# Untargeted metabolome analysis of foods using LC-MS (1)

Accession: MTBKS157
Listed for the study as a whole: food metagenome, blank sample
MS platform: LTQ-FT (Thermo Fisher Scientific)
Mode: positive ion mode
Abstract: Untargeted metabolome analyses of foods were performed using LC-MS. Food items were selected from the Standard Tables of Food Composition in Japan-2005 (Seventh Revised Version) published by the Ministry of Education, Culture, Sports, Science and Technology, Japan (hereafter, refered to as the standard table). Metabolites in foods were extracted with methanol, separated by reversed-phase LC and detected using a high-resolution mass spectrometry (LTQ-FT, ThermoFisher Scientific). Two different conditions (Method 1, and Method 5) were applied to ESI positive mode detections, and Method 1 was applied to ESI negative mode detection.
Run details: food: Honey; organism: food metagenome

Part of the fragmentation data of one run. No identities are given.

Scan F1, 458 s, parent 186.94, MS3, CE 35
96.7551 246
114.7902 393
124.8114 267
142.9227 481
145.8985 1000
169.1658 53

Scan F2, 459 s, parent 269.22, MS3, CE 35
211.9989 235
213.1626 1000
253.2674 44

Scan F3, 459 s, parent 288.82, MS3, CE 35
271.3047 1000

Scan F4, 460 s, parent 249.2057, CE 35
114.8429 305
116.9354 117
172.8691 1000
174.9491 137
202.9639 49
205.0356 36
208.0335 34
231.0008 113

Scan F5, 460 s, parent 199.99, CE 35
158.9197 1000

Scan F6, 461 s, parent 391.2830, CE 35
148.9224 1000
149.9428 659
167.0362 328
168.0104 135
216.8411 90
279.1402 286
280.0858 711
346.0382 192
346.9979 115
372.1397 152

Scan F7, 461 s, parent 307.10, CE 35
145.0455 246
211.0319 135
241.1648 98
242.9737 245
261.0283 496
265.8015 98
271.2104 365
277.0827 72
279.0738 133
289.0222 1000

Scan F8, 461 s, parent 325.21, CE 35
144.8317 38
162.8582 33
253.0625 65
258.9036 111
268.1487 227
269.2603 1000
271.1154 147
288.1713 67
288.8867 604
307.0657 82

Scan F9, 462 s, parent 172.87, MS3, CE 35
58.7592 196
98.8886 215
113.8038 308
114.8457 506
116.8409 1000

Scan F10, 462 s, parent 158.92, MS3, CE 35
96.7784 1000
114.8069 152
117.9329 40

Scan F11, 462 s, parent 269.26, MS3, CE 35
212.0883 396
213.0855 1000
253.2717 158

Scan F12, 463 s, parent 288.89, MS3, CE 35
223.0954 1000
271.3614 889

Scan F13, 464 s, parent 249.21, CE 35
100.8701 58
116.8523 67
159.1423 65
172.9740 1000
203.0362 34
221.0498 53
230.9845 58

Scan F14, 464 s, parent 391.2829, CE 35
148.9797 1000
150.0874 142
166.8224 370
167.9403 189
279.1339 664
280.1461 769
333.0981 224
374.3799 155
383.1313 291
383.7711 464

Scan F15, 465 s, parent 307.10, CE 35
144.8773 113
161.1837 168
193.1850 68
222.9769 70
229.0215 132
259.0094 64
261.1550 144
271.1107 353
289.0094 1000
290.1538 59

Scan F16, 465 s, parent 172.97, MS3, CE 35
59.0705 270
114.8774 1000
116.9252 629

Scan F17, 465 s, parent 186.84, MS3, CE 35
96.8253 143
114.8424 240
124.8984 213
142.9546 224
145.7861 1000
163.8699 41

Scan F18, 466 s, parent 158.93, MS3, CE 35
96.8399 1000
114.7983 266

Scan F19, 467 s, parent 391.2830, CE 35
148.9837 1000
150.0952 121
166.8575 82
260.8576 453
261.8096 263
280.1808 419
286.3301 178
306.2037 62
361.7389 115

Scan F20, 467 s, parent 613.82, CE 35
567.5380 906
571.3597 994
572.2177 212
579.0342 771
584.7714 1000
593.6465 146
599.6768 747
602.4515 798
603.3934 150
604.2167 178

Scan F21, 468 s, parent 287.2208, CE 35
110.9165 280
174.9556 453
187.1346 506
191.0393 204
198.9983 401
206.7906 227
209.0809 235
221.1812 192
225.1177 250
268.9442 1000

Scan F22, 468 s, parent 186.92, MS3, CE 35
96.9027 101
114.8172 242
124.9490 331
140.9112 37
142.8300 277
145.8883 1000
163.9111 114
168.9924 39

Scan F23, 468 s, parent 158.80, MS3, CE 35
96.8519 1000
114.9506 367
116.8593 57

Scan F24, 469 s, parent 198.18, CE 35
68.9315 245
81.0867 193
82.9970 449
95.0553 272
97.0077 472
107.1040 355
111.0296 295
128.1572 262
156.7997 810
179.9951 1000

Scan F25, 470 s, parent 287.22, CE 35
173.1002 365
207.9044 197
224.8701 318
269.1208 1000

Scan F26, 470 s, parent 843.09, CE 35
645.0391 1000
669.9163 257
812.5244 229
820.5302 391

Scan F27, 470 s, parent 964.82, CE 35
495.4941 520
832.3727 1000

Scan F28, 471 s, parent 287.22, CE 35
174.9640 265
199.9116 480
213.1135 298
217.0163 252
225.0822 978
241.0853 848
251.0290 475
258.8271 497
266.0485 284
269.0092 1000

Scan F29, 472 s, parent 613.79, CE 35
485.2469 88
538.1333 44
578.9058 105
581.2238 183
584.7484 68
602.4719 1000
611.5712 37

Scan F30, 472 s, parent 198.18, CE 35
82.9416 576
94.9116 249
96.9669 278
107.0717 340
110.8854 331
121.0135 291
128.1496 658
156.9861 810
162.9280 357
179.8755 1000

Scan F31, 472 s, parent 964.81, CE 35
652.3767 530
940.7253 1000

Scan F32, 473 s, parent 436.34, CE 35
271.1932 78
278.9647 125
390.9942 1000
395.1355 81
412.1867 150
418.1913 75
419.2071 86

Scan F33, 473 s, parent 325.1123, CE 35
162.8989 49
253.0866 39
268.1520 1000
269.1533 601
270.8836 89
288.7992 386
306.9775 73

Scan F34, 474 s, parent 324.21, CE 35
268.1443 1000

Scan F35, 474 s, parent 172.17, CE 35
112.0023 31
130.9229 1000
150.8770 76
153.9081 125
155.0366 36

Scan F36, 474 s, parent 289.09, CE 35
127.0352 478
145.0640 117
171.1429 132
223.0579 145
225.0927 80
242.9279 187
248.0017 196
253.1144 339
261.0452 80
271.0851 1000

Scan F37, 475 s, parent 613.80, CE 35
568.0897 256
583.4209 283
593.2095 148
595.3223 189
596.4520 389
598.8848 1000
599.9020 672
600.8486 360
602.6906 679
604.9164 205

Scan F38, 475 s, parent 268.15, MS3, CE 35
212.1406 1000
213.2001 135
252.4442 62

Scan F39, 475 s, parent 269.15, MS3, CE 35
212.1676 382
213.1283 1000

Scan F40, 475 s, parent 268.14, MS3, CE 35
212.1115 1000
252.2379 67

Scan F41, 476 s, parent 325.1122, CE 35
162.8969 51
258.2678 40
259.0616 49
268.1758 802
269.2577 1000
271.1095 160
288.8997 581
307.0800 62

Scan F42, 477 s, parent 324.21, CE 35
212.0829 32
268.1754 1000

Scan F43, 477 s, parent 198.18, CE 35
82.8987 456
92.8876 420
97.0122 897
110.9581 601
114.0214 332
120.9501 479
156.9534 854
162.9654 251
179.9321 1000
180.8230 345

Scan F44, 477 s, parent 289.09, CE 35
126.9634 585
145.0218 155
199.0354 117
223.0807 76
225.1052 198
228.9044 82
243.0109 150
247.9816 148
253.0131 248
271.0738 1000

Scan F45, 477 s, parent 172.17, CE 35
88.8639 43
113.1180 62
115.9632 36
125.9676 77
129.9258 61
130.9349 1000
154.0361 124
154.9855 32

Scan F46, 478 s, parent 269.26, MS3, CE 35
212.2035 227
213.1277 1000
253.2688 99

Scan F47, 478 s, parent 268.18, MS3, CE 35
212.0574 1000
252.1082 72

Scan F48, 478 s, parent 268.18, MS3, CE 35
212.0539 1000
252.1192 70

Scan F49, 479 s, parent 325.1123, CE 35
163.0786 35
213.2088 30
253.0161 64
268.1423 640
269.2299 1000
271.0302 176
288.9932 405
307.1181 85

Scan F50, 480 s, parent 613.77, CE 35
560.1929 172
590.7770 374
593.1398 1000
595.2895 510
602.1716 934

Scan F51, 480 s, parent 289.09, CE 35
126.9447 516
145.0504 88
200.0019 82
207.1013 95
211.0061 116
223.0956 135
224.9301 84
247.8838 158
253.0166 234
271.0357 1000

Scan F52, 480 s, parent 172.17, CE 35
130.8734 1000
135.9125 32
150.8743 38
153.8832 48
155.0686 46

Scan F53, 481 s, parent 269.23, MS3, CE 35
212.0306 314
213.1448 1000

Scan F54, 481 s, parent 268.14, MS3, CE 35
212.1295 1000
252.0433 34

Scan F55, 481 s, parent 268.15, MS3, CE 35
212.1365 1000
252.1994 84

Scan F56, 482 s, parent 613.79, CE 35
577.7651 241
588.5493 287
592.0491 278
593.6237 764
596.0727 411
599.5356 974
600.4736 1000
601.7959 910
602.4587 786
603.1204 729

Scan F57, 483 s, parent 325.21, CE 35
162.8509 59
216.9118 39
253.0126 74
259.0952 76
268.1964 342
269.2595 1000
271.0422 208
288.1594 113
288.9493 792
307.1613 119

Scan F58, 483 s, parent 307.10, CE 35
145.0050 307
181.0338 66
229.0941 63
243.1136 92
252.9492 125
261.0350 502
265.9268 117
271.0745 131
289.0918 1000
298.2440 242

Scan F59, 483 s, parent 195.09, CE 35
89.0362 76
138.0386 1000
153.8567 30
167.0707 30

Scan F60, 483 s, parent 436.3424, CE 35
391.0383 1000
426.1916 40
428.0536 79
